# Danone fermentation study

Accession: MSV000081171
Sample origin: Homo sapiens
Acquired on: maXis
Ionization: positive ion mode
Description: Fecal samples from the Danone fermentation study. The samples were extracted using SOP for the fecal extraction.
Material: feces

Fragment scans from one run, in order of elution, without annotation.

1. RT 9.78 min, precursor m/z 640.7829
99.0807 (51), 117.0925 (100), 175.1344 (49), 206.1426 (52), 244.1671 (55), 247.8315 (63), 267.1779 (86), 273.1875 (86), 357.2797 (64), 409.2707 (80), 438.2864 (65), 447.2904 (93), 467.3109 (71), 638.4221 (60)

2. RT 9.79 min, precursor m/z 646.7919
99.0798 (49), 117.0926 (66), 175.1325 (66), 247.8270 (51), 267.1804 (48), 409.2674 (60), 438.2912 (64), 447.2957 (54), 467.8073 (48), 505.3339 (64), 621.4169 (54), 643.4918 (100), 644.4945 (56), 646.7898 (55)

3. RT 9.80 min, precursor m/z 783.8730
87.0439 (5), 117.0904 (5), 409.2669 (4), 429.2794 (4), 447.2961 (5), 467.3175 (4), 563.3779 (4), 737.4988 (7), 780.5715 (5), 781.5322 (5), 781.5986 (4), 781.8857 (5), 782.2206 (16), 783.8735 (100)

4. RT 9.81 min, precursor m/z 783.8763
87.0450 (6), 157.1238 (5), 175.1315 (6), 389.2566 (6), 467.3126 (7), 679.4712 (5), 780.5396 (6), 780.6017 (6), 781.2022 (7), 781.5398 (8), 781.5843 (7), 781.8801 (17), 782.2205 (24), 783.8762 (100)

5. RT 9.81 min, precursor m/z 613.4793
163.1455 (7), 279.1913 (7), 301.1770 (68), 302.1846 (19), 305.1692 (8), 319.1836 (13), 329.2080 (22), 333.2067 (31), 610.5068 (10), 611.3930 (9), 611.4623 (13), 611.4921 (12), 611.9017 (12), 613.4817 (100)

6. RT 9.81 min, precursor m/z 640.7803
81.0310 (45), 117.0887 (100), 186.1228 (43), 247.8336 (52), 267.1752 (40), 273.1837 (41), 357.2793 (44), 389.2532 (71), 409.2655 (61), 438.2892 (64), 447.2932 (68), 467.3060 (92), 496.3330 (60), 505.3379 (41)

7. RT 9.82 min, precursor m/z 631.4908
108.0859 (14), 115.0772 (7), 117.0909 (13), 137.1066 (7), 157.1057 (9), 175.1330 (6), 186.1279 (8), 319.1886 (100), 320.1920 (22), 355.2674 (8), 447.2962 (8), 629.4740 (19), 629.5911 (7), 631.4933 (89)

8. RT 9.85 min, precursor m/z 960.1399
87.0440 (7), 117.0901 (7), 389.2506 (9), 563.3804 (11), 621.4156 (11), 679.4640 (11), 737.5029 (13), 795.5378 (9), 936.6352 (12), 937.1387 (10), 957.1611 (22), 957.6670 (21), 958.1895 (63), 960.1440 (100)

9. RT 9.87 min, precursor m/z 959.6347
87.0445 (12), 447.2933 (8), 505.3367 (10), 563.3805 (8), 621.4205 (12), 679.4690 (8), 737.5019 (11), 795.5485 (7), 936.6422 (9), 955.7054 (7), 956.2037 (9), 957.1669 (17), 957.6686 (26), 959.6439 (100)

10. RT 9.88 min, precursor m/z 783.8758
87.0424 (4), 186.1250 (4), 255.2348 (4), 389.2509 (6), 438.2877 (9), 447.2966 (4), 496.3362 (5), 505.3326 (5), 679.4598 (6), 737.4960 (5), 781.5959 (4), 781.8857 (12), 782.2264 (17), 783.8755 (100)

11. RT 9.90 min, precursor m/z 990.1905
87.0428 (4), 447.2874 (7), 563.3749 (4), 737.4987 (4), 795.5509 (5), 853.5829 (5), 986.2052 (6), 986.6859 (9), 987.2087 (21), 987.6476 (4), 987.7095 (22), 988.2079 (11), 988.6789 (57), 990.1921 (100)

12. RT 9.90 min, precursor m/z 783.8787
99.0788 (5), 438.7905 (6), 447.2909 (4), 467.3040 (4), 496.8309 (4), 525.3567 (5), 563.3733 (4), 679.4698 (5), 737.4998 (5), 780.6471 (6), 781.5951 (8), 781.8842 (13), 782.2252 (19), 783.8740 (100)

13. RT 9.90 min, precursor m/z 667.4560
99.0786 (8), 117.0903 (12), 175.1360 (14), 186.1235 (7), 286.8655 (7), 387.2413 (11), 447.2878 (8), 511.4003 (8), 583.3949 (8), 664.4742 (13), 664.5356 (9), 665.4742 (9), 665.5480 (7), 667.4593 (100)

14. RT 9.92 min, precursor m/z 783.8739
117.0902 (5), 157.1234 (5), 175.1322 (7), 255.2322 (6), 389.2525 (4), 447.2901 (4), 621.4227 (5), 737.4974 (5), 776.2215 (5), 780.5755 (4), 781.6012 (10), 781.8848 (15), 782.2258 (25), 783.8743 (100)

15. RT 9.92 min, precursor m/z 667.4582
99.0811 (4), 117.0896 (6), 157.1024 (6), 175.1335 (8), 186.1240 (8), 215.1489 (4), 228.8236 (5), 247.8251 (5), 325.2184 (6), 387.2482 (7), 438.2935 (4), 511.4087 (4), 665.5248 (7), 667.4571 (100)

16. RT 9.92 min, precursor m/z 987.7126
87.0434 (17), 117.0889 (12), 505.3369 (13), 621.4199 (28), 737.5101 (17), 738.5020 (12), 795.5525 (26), 853.5899 (14), 911.6233 (16), 969.6671 (11), 984.7453 (14), 985.7255 (14), 986.1979 (18), 987.7115 (100)

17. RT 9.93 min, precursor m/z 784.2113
99.0810 (8), 175.1316 (7), 267.1786 (8), 306.2088 (7), 438.2940 (8), 563.3778 (8), 621.4136 (7), 737.5014 (11), 780.5778 (9), 781.5860 (13), 781.8885 (19), 782.2213 (20), 782.5607 (18), 784.2094 (100)

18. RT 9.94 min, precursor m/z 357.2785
107.0897 (8), 109.1028 (12), 133.0987 (8), 147.1213 (7), 161.1382 (7), 163.0739 (19), 179.1057 (7), 189.1684 (13), 240.9871 (9), 301.2175 (7), 307.2249 (9), 310.3087 (7), 355.2790 (38), 357.2735 (100)

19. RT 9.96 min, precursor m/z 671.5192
233.1687 (3), 387.2507 (35), 388.2534 (11), 667.4600 (8), 667.7122 (9), 667.7892 (100), 668.1231 (86), 668.4575 (47), 668.7948 (22), 669.1312 (9), 669.4446 (12), 669.9391 (4), 669.9746 (3), 671.5198 (51)

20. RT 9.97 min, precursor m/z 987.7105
87.0431 (7), 99.0812 (8), 175.1349 (7), 505.3322 (11), 563.3720 (9), 621.4205 (13), 679.4581 (10), 737.5074 (10), 795.5405 (8), 853.5848 (8), 985.2195 (8), 985.7282 (7), 986.1967 (24), 987.7117 (100)

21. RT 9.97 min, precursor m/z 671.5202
387.2521 (29), 388.2501 (6), 667.4526 (7), 667.7877 (92), 668.1247 (100), 668.1968 (4), 668.4595 (55), 668.7963 (19), 669.1331 (3), 669.4233 (5), 669.4525 (6), 669.5289 (3), 669.9302 (4), 671.5237 (40)

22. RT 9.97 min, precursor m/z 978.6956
87.0428 (16), 101.0962 (21), 157.1204 (15), 175.1301 (34), 244.1683 (17), 679.4620 (27), 737.5064 (15), 795.5560 (18), 853.5874 (15), 974.6650 (78), 975.1610 (100), 975.6667 (56), 976.1727 (24), 976.6776 (23)

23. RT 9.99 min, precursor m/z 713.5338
315.1508 (5), 399.2137 (6), 401.2325 (100), 402.2361 (30), 403.2394 (4), 429.2984 (4), 709.5435 (5), 710.5616 (5), 710.5984 (5), 710.8073 (10), 711.4708 (4), 711.5181 (14), 711.5841 (10), 713.5318 (82)

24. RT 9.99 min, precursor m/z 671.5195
387.2499 (14), 388.2584 (2), 555.4421 (3), 667.4585 (12), 667.6730 (3), 667.7921 (100), 668.1273 (93), 668.4599 (56), 668.7954 (19), 669.1303 (7), 669.4359 (5), 669.4992 (6), 671.5234 (23)

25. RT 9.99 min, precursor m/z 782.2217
233.1756 (30), 255.2287 (44), 331.2146 (34), 409.2694 (31), 583.3904 (35), 621.4153 (35), 679.4683 (33), 737.4976 (37), 738.5093 (29), 779.5065 (35), 779.5388 (34), 780.5217 (41), 780.6450 (40), 782.2248 (100)

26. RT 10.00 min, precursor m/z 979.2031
87.0434 (32), 117.0911 (65), 175.1341 (42), 215.1492 (30), 244.1701 (39), 273.1880 (28), 563.3777 (31), 679.4639 (26), 737.5134 (30), 795.5479 (35), 853.5822 (28), 975.1643 (100), 975.6697 (38), 976.1635 (29)

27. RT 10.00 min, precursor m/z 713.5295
101.0705 (7), 151.1104 (5), 320.2007 (5), 401.2302 (100), 402.2368 (26), 403.2430 (10), 429.3077 (6), 709.5604 (7), 710.5488 (10), 711.1281 (6), 711.4888 (9), 711.5537 (10), 711.7938 (9), 713.5306 (83)

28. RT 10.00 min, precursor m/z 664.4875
81.0301 (54), 117.0901 (52), 175.1328 (73), 186.1253 (60), 215.1488 (50), 267.1777 (65), 305.8706 (93), 380.2482 (60), 389.2525 (95), 409.2658 (71), 447.2952 (100), 505.3332 (87), 563.3776 (57), 621.4132 (77)

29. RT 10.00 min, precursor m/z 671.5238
387.2506 (7), 388.2517 (4), 555.4465 (2), 667.4557 (8), 667.7890 (100), 667.8637 (4), 668.1257 (91), 668.4611 (57), 668.7944 (22), 669.1323 (6), 669.4252 (3), 669.4688 (4), 669.9313 (4), 671.5237 (18)

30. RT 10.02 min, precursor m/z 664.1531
117.0909 (88), 175.1340 (53), 186.1254 (62), 247.8312 (64), 267.1772 (56), 305.8732 (60), 331.2173 (47), 389.2532 (58), 438.2868 (78), 438.7884 (70), 447.2914 (100), 505.3423 (52), 563.3755 (67), 621.4154 (71)

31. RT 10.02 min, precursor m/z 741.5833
101.0702 (6), 135.1157 (3), 255.2374 (4), 337.0949 (4), 383.3644 (3), 403.2355 (5), 411.3809 (4), 460.2858 (3), 571.0051 (3), 737.6255 (4), 738.5375 (4), 739.4957 (6), 739.5533 (17), 741.5872 (100)

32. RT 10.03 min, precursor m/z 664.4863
81.0318 (72), 99.0795 (74), 101.0952 (54), 117.0920 (56), 233.1792 (62), 247.8302 (57), 273.1824 (53), 305.8719 (55), 325.2224 (100), 389.2550 (94), 447.2867 (56), 505.3345 (59), 563.3776 (69), 621.4156 (57)

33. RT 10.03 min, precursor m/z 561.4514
249.1459 (53), 250.1476 (12), 252.2669 (7), 264.2702 (18), 310.3140 (8), 501.3034 (6), 515.3458 (11), 546.5339 (9), 558.6373 (6), 559.2713 (6), 559.3867 (100), 559.4550 (15), 559.5203 (51), 561.4476 (66)

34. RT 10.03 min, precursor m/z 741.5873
95.0355 (4), 256.2327 (4), 401.2271 (5), 429.2561 (4), 453.2894 (6), 679.4557 (5), 686.1258 (5), 737.6423 (4), 738.4810 (5), 738.5866 (8), 739.0594 (5), 739.4935 (5), 739.5826 (10), 741.5834 (100)

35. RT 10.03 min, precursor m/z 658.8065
81.0301 (50), 99.0793 (67), 175.1349 (89), 215.1463 (50), 247.8319 (47), 273.1840 (51), 286.8586 (50), 317.1742 (89), 331.2282 (54), 409.2641 (100), 447.2966 (53), 505.3350 (53), 655.5152 (64), 656.5414 (66)

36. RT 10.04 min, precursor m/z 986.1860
87.0452 (34), 117.0907 (48), 447.2932 (38), 505.3342 (35), 563.3774 (43), 621.4221 (38), 679.4591 (48), 737.4962 (42), 795.5468 (41), 911.6273 (31), 965.6724 (27), 983.7119 (29), 984.2029 (25), 986.1880 (100)

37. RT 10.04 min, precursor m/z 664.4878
99.0794 (69), 117.0911 (100), 157.1231 (70), 175.1362 (77), 186.1236 (87), 247.8267 (70), 380.2537 (76), 389.2505 (94), 409.2679 (65), 438.2867 (92), 447.2934 (98), 505.3340 (60), 621.4196 (88), 661.4925 (59)

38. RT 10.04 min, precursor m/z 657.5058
99.0814 (30), 117.0893 (41), 215.1442 (26), 233.1730 (25), 317.1747 (88), 371.2386 (29), 389.2535 (28), 409.2661 (29), 438.2876 (42), 447.2901 (38), 654.5321 (49), 655.4959 (37), 655.5331 (33), 657.5038 (100)

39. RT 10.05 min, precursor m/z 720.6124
101.0695 (10), 189.1266 (7), 353.2725 (7), 411.3687 (9), 441.2867 (7), 449.3222 (6), 609.3890 (11), 667.4535 (27), 667.7952 (16), 668.1214 (19), 717.5245 (18), 717.5668 (22), 718.5416 (16), 720.6107 (100)

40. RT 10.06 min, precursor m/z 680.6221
337.1079 (67), 338.1088 (14), 365.1356 (100), 366.1367 (18), 613.4900 (11), 662.6154 (36), 663.4531 (10), 663.6074 (12), 677.1349 (11), 677.4083 (81), 677.4853 (13), 678.4083 (23), 678.4631 (12), 680.6271 (35)

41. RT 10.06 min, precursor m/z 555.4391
87.0428 (5), 89.0565 (3), 169.1023 (3), 215.1067 (9), 270.2778 (3), 511.4288 (4), 513.3110 (4), 552.5621 (3), 552.6332 (14), 553.3369 (6), 553.3826 (6), 553.4658 (3), 553.5558 (3), 555.4387 (100)

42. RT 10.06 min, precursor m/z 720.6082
403.2469 (8), 411.2513 (8), 411.3667 (9), 497.2715 (8), 609.4005 (10), 667.4529 (36), 667.7894 (32), 668.7802 (9), 677.1249 (9), 717.5377 (18), 717.5727 (17), 718.5306 (13), 718.5826 (11), 720.6121 (100)

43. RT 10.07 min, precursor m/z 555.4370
87.0440 (4), 133.0818 (2), 142.9378 (3), 215.1033 (7), 243.1456 (2), 292.3004 (2), 507.3366 (3), 531.3319 (2), 552.3488 (3), 552.4699 (6), 552.6219 (3), 553.3397 (7), 553.8421 (2), 555.4365 (100)

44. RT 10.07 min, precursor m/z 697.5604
87.0443 (8), 251.1311 (4), 283.1612 (4), 363.3081 (3), 383.2177 (3), 385.2412 (7), 391.2587 (3), 636.5010 (3), 668.1094 (4), 694.5273 (5), 695.2382 (4), 695.5363 (13), 695.9808 (7), 697.5608 (100)

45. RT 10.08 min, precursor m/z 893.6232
87.0431 (12), 365.1287 (9), 609.3947 (9), 614.4078 (10), 667.4703 (10), 723.5388 (10), 737.5081 (10), 889.6171 (12), 890.6274 (9), 890.6738 (11), 891.1451 (33), 891.5854 (25), 891.6444 (41), 893.6252 (100)

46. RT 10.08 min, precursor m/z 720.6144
101.0683 (11), 207.1383 (15), 337.1052 (10), 367.1365 (10), 411.3615 (14), 555.4419 (13), 609.4039 (16), 667.4504 (16), 667.7869 (28), 717.1742 (10), 717.5519 (28), 718.5496 (30), 718.6075 (12), 720.6133 (100)

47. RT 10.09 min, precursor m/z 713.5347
99.0813 (4), 267.1673 (4), 401.2300 (76), 402.2351 (26), 403.2345 (4), 710.4659 (5), 710.5599 (7), 710.8173 (10), 711.1499 (17), 711.4244 (4), 711.4905 (17), 711.5488 (12), 711.8071 (8), 713.5344 (100)

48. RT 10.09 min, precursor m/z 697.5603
117.0935 (4), 385.2410 (3), 387.2173 (4), 389.2308 (6), 411.2493 (3), 412.2468 (3), 413.2921 (3), 415.2444 (4), 694.4681 (3), 694.5462 (4), 694.5916 (4), 695.5248 (15), 695.9684 (3), 697.5591 (100)

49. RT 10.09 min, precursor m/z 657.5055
215.1467 (26), 286.8609 (21), 317.1750 (100), 318.1730 (23), 361.2415 (26), 371.2471 (18), 389.2499 (27), 409.2714 (21), 438.2868 (19), 447.2926 (24), 505.3427 (21), 654.5350 (57), 655.5329 (53), 657.5059 (96)

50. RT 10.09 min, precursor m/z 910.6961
87.0395 (9), 233.1870 (6), 279.1269 (6), 386.2409 (6), 513.3643 (6), 625.3684 (6), 783.5455 (7), 907.6125 (24), 907.6640 (18), 908.1273 (13), 908.6165 (21), 908.7039 (11), 909.1409 (9), 910.6946 (100)

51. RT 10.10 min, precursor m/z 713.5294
206.1037 (3), 331.2094 (3), 369.3561 (4), 401.2319 (63), 402.2338 (15), 403.2422 (6), 455.3100 (5), 667.4613 (4), 709.6108 (3), 710.5567 (4), 710.8007 (8), 711.1539 (7), 711.5431 (10), 713.5340 (100)

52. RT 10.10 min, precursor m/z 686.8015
117.0907 (25), 373.2377 (16), 375.2122 (15), 403.2343 (14), 447.3069 (18), 667.4542 (27), 667.7771 (15), 683.4429 (14), 683.5344 (31), 684.4105 (19), 684.4691 (27), 684.5276 (31), 684.5744 (17), 686.8021 (100)

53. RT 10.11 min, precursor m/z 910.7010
117.0903 (11), 235.1302 (7), 273.1879 (9), 325.2147 (7), 333.1990 (8), 349.1960 (8), 351.2170 (7), 409.7716 (7), 743.5859 (9), 907.6180 (28), 908.1164 (35), 908.6288 (19), 909.1365 (18), 910.6920 (100)

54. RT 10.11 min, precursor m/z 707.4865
224.1496 (5), 361.2293 (5), 365.1373 (52), 366.1365 (14), 379.2510 (9), 397.3508 (6), 401.2315 (14), 639.4949 (100), 640.4996 (53), 641.5013 (9), 703.5572 (7), 704.5511 (7), 705.4521 (8), 705.5574 (20)

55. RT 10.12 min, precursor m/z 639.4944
121.1115 (7), 299.1680 (13), 311.3011 (6), 325.2024 (12), 326.2012 (6), 329.2141 (6), 337.1137 (14), 338.1072 (8), 338.2767 (8), 343.2294 (9), 357.2269 (9), 636.5073 (7), 637.5253 (15), 639.4983 (100)

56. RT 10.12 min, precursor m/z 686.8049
117.0912 (16), 185.1194 (9), 285.8502 (11), 387.2496 (8), 403.2495 (11), 409.2829 (8), 553.3645 (15), 667.7777 (9), 683.4352 (19), 683.5131 (11), 684.5119 (12), 684.7923 (10), 685.1319 (9), 686.7977 (100)

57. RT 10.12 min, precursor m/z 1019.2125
101.0699 (6), 447.3005 (7), 505.3387 (7), 620.4319 (6), 989.6923 (19), 990.1859 (10), 990.6955 (6), 1015.2224 (15), 1015.7122 (17), 1016.2259 (13), 1016.7350 (17), 1017.2212 (7), 1017.6972 (100), 1019.2130 (100)

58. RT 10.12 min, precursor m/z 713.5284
387.2535 (13), 393.1890 (8), 401.2278 (82), 402.2238 (14), 429.2685 (14), 429.3000 (9), 431.2746 (7), 455.3117 (22), 710.6024 (9), 710.8099 (17), 711.1503 (19), 711.5549 (56), 711.8110 (9), 713.5336 (100)

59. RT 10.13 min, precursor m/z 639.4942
87.0438 (3), 186.1257 (3), 299.1604 (13), 323.2409 (3), 325.2004 (4), 337.1056 (3), 343.2269 (5), 477.8734 (3), 632.5481 (3), 636.0106 (3), 636.5336 (4), 637.5008 (11), 637.5322 (16), 639.4952 (100)

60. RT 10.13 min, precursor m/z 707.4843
337.2724 (9), 365.1335 (56), 366.1251 (9), 455.3151 (25), 639.4954 (100), 640.4902 (43), 641.4926 (16), 703.5464 (8), 704.5543 (13), 704.9719 (13), 705.4466 (9), 705.5550 (32), 705.9779 (8), 707.4833 (26)

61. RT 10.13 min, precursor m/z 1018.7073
186.1384 (3), 371.2405 (4), 389.2506 (6), 737.4747 (5), 970.6844 (3), 989.7010 (5), 990.1959 (5), 1014.7283 (4), 1015.2119 (9), 1015.7050 (8), 1015.8261 (3), 1016.2409 (6), 1016.7171 (9), 1018.7070 (100)

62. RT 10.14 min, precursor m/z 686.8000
99.0798 (11), 247.8307 (13), 305.8621 (15), 403.2484 (12), 447.2914 (11), 582.3875 (10), 621.4156 (12), 643.4409 (16), 667.4518 (9), 683.5273 (28), 684.4758 (19), 685.0872 (10), 685.1588 (15), 686.8013 (100)

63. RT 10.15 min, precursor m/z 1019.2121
389.2664 (4), 447.2960 (5), 679.4619 (7), 737.4898 (7), 795.5278 (4), 1015.2106 (8), 1015.7044 (10), 1016.2311 (21), 1016.6348 (4), 1016.7320 (10), 1017.1669 (4), 1017.2338 (8), 1017.7005 (53), 1019.2119 (100)

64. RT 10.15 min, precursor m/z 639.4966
264.7588 (6), 283.2618 (5), 299.1633 (10), 325.1997 (17), 337.1027 (5), 353.2584 (6), 407.3712 (5), 537.9292 (5), 539.6746 (6), 575.5323 (5), 637.4286 (5), 637.4685 (6), 637.5336 (13), 639.5023 (100)

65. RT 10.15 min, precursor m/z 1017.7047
87.0452 (7), 157.1261 (7), 389.2644 (8), 503.3120 (5), 505.3369 (6), 563.3802 (8), 679.4727 (5), 737.4902 (6), 931.6255 (6), 995.1767 (7), 1015.2274 (10), 1015.7219 (22), 1016.1849 (11), 1017.6982 (100)

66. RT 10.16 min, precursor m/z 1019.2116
87.0448 (4), 244.1652 (4), 447.2971 (5), 621.3991 (3), 795.5491 (3), 854.5886 (3), 1015.2007 (5), 1015.7076 (4), 1016.2371 (10), 1016.7344 (11), 1017.2361 (4), 1017.5998 (5), 1017.7028 (51), 1019.2094 (100)

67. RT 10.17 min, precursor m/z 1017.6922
87.0437 (11), 157.1065 (4), 217.1875 (4), 505.3357 (5), 737.4999 (4), 751.0770 (4), 795.5380 (5), 995.1680 (4), 995.2130 (4), 995.6830 (8), 1013.6782 (4), 1015.2222 (11), 1015.7219 (23), 1017.6986 (100)

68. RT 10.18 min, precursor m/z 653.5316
256.2364 (4), 279.1956 (4), 317.1798 (5), 337.0617 (4), 337.1057 (88), 338.1121 (21), 339.1090 (4), 343.2251 (7), 371.2642 (5), 650.4423 (4), 650.5074 (8), 651.4582 (4), 651.9669 (5), 653.5322 (100)

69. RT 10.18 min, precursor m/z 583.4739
123.1202 (6), 243.1368 (37), 244.1376 (11), 262.2553 (6), 263.9512 (6), 264.2680 (10), 395.3797 (10), 539.3204 (5), 564.5417 (8), 566.5526 (11), 580.4254 (9), 580.5011 (9), 581.4491 (12), 583.4694 (100)

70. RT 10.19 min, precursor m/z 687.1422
81.0308 (6), 117.0900 (6), 403.2477 (5), 447.2877 (5), 467.3044 (4), 621.4156 (6), 683.5177 (7), 684.5167 (6), 684.8323 (6), 685.1565 (8), 685.4360 (12), 685.4833 (9), 685.5373 (16), 687.1424 (100)

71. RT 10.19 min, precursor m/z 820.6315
99.0800 (4), 537.3578 (4), 563.4155 (4), 653.5029 (4), 654.5288 (3), 771.5163 (4), 777.5381 (3), 816.5931 (4), 817.5963 (7), 817.7009 (6), 818.5831 (3), 818.6278 (4), 818.7022 (3), 820.6302 (100)

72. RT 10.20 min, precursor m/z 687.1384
87.0433 (3), 117.0893 (3), 175.1356 (5), 248.1655 (3), 267.1780 (3), 305.8720 (4), 389.2460 (4), 621.4198 (3), 679.4688 (4), 685.1588 (5), 685.4394 (11), 685.4830 (8), 685.5455 (7), 687.1371 (100)

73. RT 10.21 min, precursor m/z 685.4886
87.0446 (56), 175.1344 (50), 186.1189 (46), 244.1666 (58), 306.2058 (55), 325.2234 (67), 467.3232 (47), 563.3871 (52), 621.4216 (49), 679.4723 (62), 680.4809 (63), 682.5435 (49), 683.5327 (51), 685.4823 (100)

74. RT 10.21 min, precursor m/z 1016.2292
87.0447 (21), 117.0927 (16), 175.1304 (13), 621.4168 (22), 679.4618 (14), 737.5041 (26), 795.5515 (31), 853.5960 (24), 854.5872 (20), 911.6266 (23), 994.6826 (18), 995.1805 (13), 1014.2556 (16), 1016.2233 (100)

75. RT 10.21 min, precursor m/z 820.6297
286.9034 (3), 371.9345 (3), 482.3145 (3), 535.3483 (3), 653.5112 (11), 654.5253 (5), 701.5188 (4), 749.5743 (3), 816.5661 (5), 816.7156 (4), 817.5925 (6), 818.2106 (4), 818.6188 (8), 820.6263 (100)

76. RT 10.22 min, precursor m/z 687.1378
87.0437 (3), 99.0799 (3), 117.0921 (5), 267.1772 (5), 389.2579 (3), 438.2860 (3), 447.2958 (4), 679.4648 (4), 684.4691 (3), 685.1503 (6), 685.4365 (8), 685.4832 (9), 685.5366 (5), 687.1385 (100)

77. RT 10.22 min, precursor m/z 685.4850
99.0805 (34), 117.0922 (37), 186.1237 (30), 267.1783 (64), 305.8702 (32), 325.2179 (32), 331.2208 (29), 389.2440 (29), 467.3051 (35), 505.3376 (30), 563.3765 (35), 679.4584 (40), 680.1528 (37), 685.4887 (100)

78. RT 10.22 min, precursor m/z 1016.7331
87.0441 (17), 117.0894 (13), 505.3319 (15), 563.3752 (13), 621.4203 (12), 679.4603 (24), 737.4987 (13), 795.5367 (18), 853.5795 (15), 911.6246 (14), 995.1828 (15), 1014.2481 (13), 1015.2079 (51), 1016.7330 (100)

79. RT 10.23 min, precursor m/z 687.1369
117.0908 (5), 186.1232 (4), 267.1813 (3), 273.1894 (3), 325.2196 (3), 438.2883 (3), 447.2991 (3), 563.3704 (3), 679.4643 (4), 684.8050 (4), 685.1457 (6), 685.4371 (32), 685.5309 (4), 687.1365 (100)

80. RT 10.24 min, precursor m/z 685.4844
81.0305 (39), 87.0436 (34), 99.0799 (36), 117.0923 (36), 186.1264 (40), 233.1757 (48), 389.2557 (40), 447.2898 (45), 467.3162 (34), 505.3323 (55), 563.3763 (54), 621.4181 (31), 679.4623 (100), 682.5594 (32)

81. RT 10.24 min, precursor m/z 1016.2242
87.0435 (29), 99.0812 (12), 117.0908 (20), 175.1319 (15), 447.2871 (13), 505.3277 (14), 563.3791 (29), 621.4222 (21), 679.4611 (33), 737.5045 (21), 795.5451 (34), 911.6215 (18), 995.1797 (15), 1016.2203 (100)

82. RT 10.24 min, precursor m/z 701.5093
327.2228 (14), 385.2268 (10), 386.2448 (8), 389.2300 (6), 419.2515 (33), 420.2550 (13), 698.4628 (30), 698.5576 (28), 698.9285 (7), 698.9695 (15), 699.4731 (31), 699.5381 (13), 699.9875 (12), 701.5166 (100)

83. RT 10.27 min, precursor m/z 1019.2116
117.0910 (2), 505.3365 (2), 563.3832 (2), 679.4568 (2), 737.5009 (2), 795.5457 (3), 853.5901 (2), 1015.2051 (2), 1015.7183 (4), 1016.2296 (9), 1016.7362 (9), 1017.2302 (6), 1017.6898 (19), 1019.2109 (100)

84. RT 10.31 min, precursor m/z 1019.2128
447.2941 (1), 563.3846 (2), 621.4183 (2), 679.4591 (2), 737.5152 (2), 795.5593 (1), 853.5839 (2), 1015.2087 (2), 1015.7202 (2), 1016.2296 (12), 1016.7338 (12), 1017.2375 (10), 1017.6866 (11), 1019.2121 (100)

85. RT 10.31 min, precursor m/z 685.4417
99.0809 (2), 175.1327 (2), 186.1273 (2), 267.1775 (2), 305.8726 (3), 389.2531 (4), 409.2627 (2), 438.2884 (3), 447.2970 (3), 496.3315 (2), 505.3323 (2), 621.4133 (3), 679.4644 (4), 685.4371 (100)

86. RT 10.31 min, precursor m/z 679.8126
117.0911 (27), 327.0773 (33), 337.1031 (35), 365.1374 (61), 383.1405 (32), 389.2532 (29), 438.2860 (26), 439.2059 (33), 495.2671 (44), 551.3340 (43), 607.3914 (42), 663.4574 (100), 664.4579 (45), 677.4112 (45)

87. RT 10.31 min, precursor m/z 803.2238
99.0795 (6), 117.0917 (6), 175.1312 (8), 305.8780 (6), 621.4227 (6), 641.4473 (5), 781.6457 (7), 799.6025 (5), 800.5615 (8), 800.6155 (5), 800.8911 (10), 801.2452 (14), 801.5681 (27), 803.2216 (100)

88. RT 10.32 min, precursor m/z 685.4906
117.0911 (79), 175.1339 (56), 247.8320 (61), 267.1784 (56), 305.8757 (57), 389.2515 (88), 403.2425 (56), 438.2859 (91), 447.2933 (82), 505.3347 (71), 525.3490 (61), 563.3826 (60), 621.4168 (92), 679.4594 (100)

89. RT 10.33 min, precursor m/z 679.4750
99.0811 (21), 117.0924 (26), 267.1826 (31), 337.1048 (37), 365.1382 (100), 438.2869 (21), 447.2939 (31), 495.2667 (28), 551.3314 (24), 607.3967 (20), 621.4176 (19), 663.4584 (67), 664.4597 (29), 677.4092 (55)

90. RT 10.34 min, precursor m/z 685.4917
87.0447 (64), 99.0810 (73), 117.0904 (100), 157.1218 (52), 247.8318 (64), 267.1778 (49), 389.2509 (51), 409.2679 (60), 438.2900 (51), 447.2930 (78), 505.3339 (67), 563.3732 (56), 621.4208 (88), 679.4647 (73)

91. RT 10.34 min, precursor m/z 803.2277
99.0804 (6), 175.1326 (4), 302.2071 (4), 496.3393 (7), 621.4235 (5), 737.5153 (4), 738.5094 (4), 795.5516 (5), 799.6110 (5), 800.5421 (5), 800.5935 (4), 801.2418 (14), 801.5702 (26), 803.2222 (100)
